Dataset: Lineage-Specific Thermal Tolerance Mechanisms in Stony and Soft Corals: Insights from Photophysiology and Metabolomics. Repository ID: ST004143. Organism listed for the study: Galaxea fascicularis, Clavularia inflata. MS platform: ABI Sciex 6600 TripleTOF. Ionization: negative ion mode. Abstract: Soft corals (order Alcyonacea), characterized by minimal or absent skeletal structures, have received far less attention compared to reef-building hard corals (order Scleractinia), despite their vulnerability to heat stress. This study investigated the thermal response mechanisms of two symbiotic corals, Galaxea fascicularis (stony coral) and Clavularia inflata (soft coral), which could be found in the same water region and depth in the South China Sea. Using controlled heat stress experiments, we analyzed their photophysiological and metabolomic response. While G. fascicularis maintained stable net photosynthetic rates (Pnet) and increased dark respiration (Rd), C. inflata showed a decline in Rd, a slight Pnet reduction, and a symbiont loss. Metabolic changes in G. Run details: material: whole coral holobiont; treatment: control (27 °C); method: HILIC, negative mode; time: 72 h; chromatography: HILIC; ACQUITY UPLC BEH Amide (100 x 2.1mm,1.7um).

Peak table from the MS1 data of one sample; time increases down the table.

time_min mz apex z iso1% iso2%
6.03 1015.885 1.1e4 - - -
6.03 587.474 9.3e3 - - -
6.03 447.033 8.6e3 - - -
6.03 330.988 6.4e3 - - -
6.03 771.474 4.8e3 - - -
6.03 409.683 3.2e3 - - -
6.04 618.949 2.6e4 - - -
6.04 1011.935 4.3e3 - - -
6.04 679.972 4.0e3 - - -
6.04 632.932 3.3e3 - - -
6.04 529.034 2.1e3 - - -
6.05 744.909 2.9e4 - - -
6.05 245.997 4.9e3 - - -
6.05 552.999 4.3e3 - - -
6.05 1038.839 3.8e3 - - -
6.05 597.966 3.8e3 - - -
6.05 452.980 3.8e3 - - -
6.05 706.920 3.4e3 - - -
6.05 576.961 3.3e3 - - -
6.06 540.911 3.3e4 1 13 -
6.06 646.874 2.3e4 - - -
6.06 580.903 2.3e4 1 29 -
6.06 686.869 1.0e4 - - -
6.06 834.841 1.0e4 - - -
6.06 752.842 9.7e3 - - -
6.06 956.844 5.2e3 - - -
6.06 858.805 4.9e3 - - -
6.06 940.804 4.6e3 - - -
6.06 413.052 3.2e3 - - -
6.06 323.021 2.6e3 - - -
6.08 458.908 2.8e4 - - -
6.08 564.873 2.2e4 1 12 -
6.08 498.900 1.9e4 - - -
6.08 588.833 1.3e4 - - -
6.08 604.865 1.2e4 - - -
6.08 670.836 1.0e4 - - -
6.08 628.823 7.5e3 - - -
6.08 882.765 6.3e3 - - -
6.08 694.795 6.0e3 - - -
6.08 776.800 4.9e3 - - -
6.08 792.830 4.5e3 - - -
6.08 1094.697 4.0e3 - - -
6.08 800.764 3.4e3 - - -
6.08 249.045 2.9e3 - - -
6.08 816.791 2.8e3 - - -
6.08 338.998 2.4e3 - - -
6.09 310.934 3.7e4 1 4 -
6.09 376.905 3.3e4 1 5 -
6.09 416.897 2.1e4 - - -
6.09 482.868 1.9e4 - - -
6.09 612.794 1.7e4 - - -
6.09 506.831 1.5e4 - - -
6.09 824.723 1.3e4 - - -
6.09 522.861 1.1e4 - - -
6.09 546.822 7.9e3 - - -
6.09 227.065 7.3e3 - - -
6.09 718.758 7.3e3 - - -
6.09 930.691 6.1e3 - - -
6.09 840.752 5.8e3 - - -
6.09 652.786 5.4e3 - - -
6.09 734.786 4.7e3 - - -
6.09 367.883 3.8e3 - - -
6.09 946.719 3.6e3 - - -
6.09 988.732 3.1e3 - - -
6.09 898.794 2.9e3 - - -
6.09 176.983 2.6e3 - - -
6.09 906.724 1.9e3 - - -
6.09 241.017 1.8e3 - - -
6.10 294.903 3.9e4 - - -
6.10 228.931 3.6e4 1 2 -
6.10 400.866 3.1e4 - - -
6.10 334.896 2.4e4 1 3 -
6.10 440.858 1.5e4 - - -
6.10 347.886 3.7e3 - - -
6.10 331.048 3.3e3 - - -
6.10 1012.693 3.0e3 - - -
6.10 60.017 3.0e3 - - -
6.10 322.967 2.4e3 - - -
6.10 436.923 2.1e3 - - -
6.10 437.013 2.0e3 - - -
6.11 122.967 8.4e3 - - -
6.11 272.921 5.0e3 - - -
6.11 378.884 4.0e3 - - -
6.11 354.923 3.7e3 - - -
6.11 166.957 3.3e3 - - -
6.11 355.010 2.9e3 - - -
6.11 162.960 2.4e3 - - -
6.11 356.902 2.3e3 - - -
6.11 306.989 1.8e3 - - -
6.12 273.008 5.1e3 - - -
6.12 207.036 4.5e3 - - -
6.12 240.964 3.0e3 - - -
6.12 313.000 3.0e3 - - -
6.12 378.973 2.6e3 - - -
6.13 167.043 1.6e4 1 9 -
6.13 100.985 2.9e3 - - -
6.14 222.915 2.1e3 - - -
6.17 719.225 1.5e4 1 27 -
6.17 779.246 2.9e3 - - -
6.17 117.019 2.6e3 - - -
6.18 127.051 1.4e4 1 6 -
6.18 230.039 1.3e4 - - -
6.18 865.294 1.2e4 1 36 9
6.18 782.222 7.9e3 1 28 -
6.18 109.041 2.2e3 - - -
6.21 417.170 2.1e3 - - -
6.23 244.166 3.8e3 1 10 -
6.24 313.112 1.8e4 1 13 -
6.24 310.150 8.9e3 1 14 -
6.24 236.114 7.8e3 - - -
6.24 165.040 5.0e3 - - -
6.24 173.056 4.8e3 - - -
6.24 312.130 4.3e3 - - -
6.24 272.086 2.6e3 - - -
6.24 104.035 1.9e3 - - -
6.25 299.097 7.0e3 1 11 -
6.25 258.146 4.0e3 - - -
6.25 164.038 2.7e3 - - -
6.25 586.283 1.9e3 1 29 -
6.26 506.153 3.4e3 1 18 -
6.30 242.080 6.0e3 1 5 -
6.30 316.116 5.6e3 1 9 -
6.30 171.006 4.8e3 - - -
6.30 598.319 4.3e3 1 25 -
6.30 570.326 3.3e3 - - -
6.30 449.214 2.6e3 1 22 -
6.30 318.095 2.5e3 - - -
6.31 362.130 2.6e3 1 14 -
6.31 613.365 2.1e3 1 47 -
6.34 473.161 2.0e4 1 17 3
6.34 341.108 1.4e4 1 12 3
6.34 267.011 1.3e4 - - -
6.34 161.045 8.3e3 1 6 -
6.34 489.181 4.3e3 - - -
6.34 446.151 4.1e3 1 18 -
6.34 377.084 3.1e3 1 12 37
6.34 600.336 2.3e3 - - -
6.35 146.046 2.7e4 1 5 -
6.35 128.035 8.5e3 1 5 -
6.35 970.475 2.2e3 1 52 -
6.36 102.056 3.4e3 - - -
6.36 557.166 2.0e3 - - -
6.37 214.048 1.4e4 1 8 -
6.37 168.027 3.6e3 - - -
6.38 179.056 1.9e4 1 8 -
6.38 241.012 6.8e3 - - -
6.38 131.046 5.3e3 - - -
6.39 239.077 1.0e4 - - -
6.39 473.270 4.1e3 1 20 -
6.40 280.103 9.7e3 1 9 -
6.40 487.286 2.2e3 1 31 -
6.42 618.321 2.0e3 - - -
6.43 617.308 5.5e3 - - -
6.44 430.230 7.5e3 1 20 -
6.45 503.127 7.9e3 1 15 -
6.45 341.108 4.8e3 - - -
6.45 401.128 3.6e3 - - -
6.45 415.230 2.6e3 - - -
6.45 405.106 1.9e3 - - -
6.48 711.404 2.1e3 1 44 -
6.49 132.030 5.5e3 - - -
6.49 372.224 4.6e3 - - -
6.49 574.246 2.6e3 - - -
6.49 1039.490 2.0e3 - - -
6.51 103.003 2.2e3 - - -
6.53 625.255 2.5e3 1 32 -
6.53 490.188 1.9e3 1 28 -
6.54 544.308 2.6e3 - - -
6.58 558.322 3.0e3 1 33 -
6.58 272.883 2.0e3 - - -
6.62 359.167 9.2e3 1 16 -
6.64 240.870 2.9e3 - - -
6.65 473.271 1.9e3 - - -
6.65 489.264 1.9e3 - - -
6.66 231.098 1.3e4 1 10 -
6.66 245.114 1.3e4 1 11 -
6.66 305.134 5.5e3 - - -
6.66 327.107 2.1e3 1 21 -
6.66 491.234 1.9e3 - - -
6.67 186.040 2.8e4 1 8 -
6.67 208.023 2.3e3 - - -
6.67 154.062 1.8e3 - - -
6.70 154.947 6.6e3 - - -
6.70 515.220 5.1e3 1 21 -
6.70 404.103 4.7e3 - - -
6.70 632.215 2.9e3 1 23 -
6.70 399.045 2.0e3 - - -
6.71 258.038 3.0e3 - - -
6.76 172.957 7.8e3 - - -
6.76 501.204 7.5e3 1 29 7
6.78 293.080 2.4e3 - - -
6.80 232.925 1.9e3 - - -
6.80 265.147 2.2e4 1 13 -
6.80 194.906 1.6e4 - - -
6.80 272.883 4.0e3 - - -
6.81 772.336 3.1e4 1 39 11
6.81 385.663 2.4e3 2 41 -
6.81 236.992 2.1e3 - - -
6.82 456.803 4.4e3 - - -
6.82 238.881 3.3e3 - - -
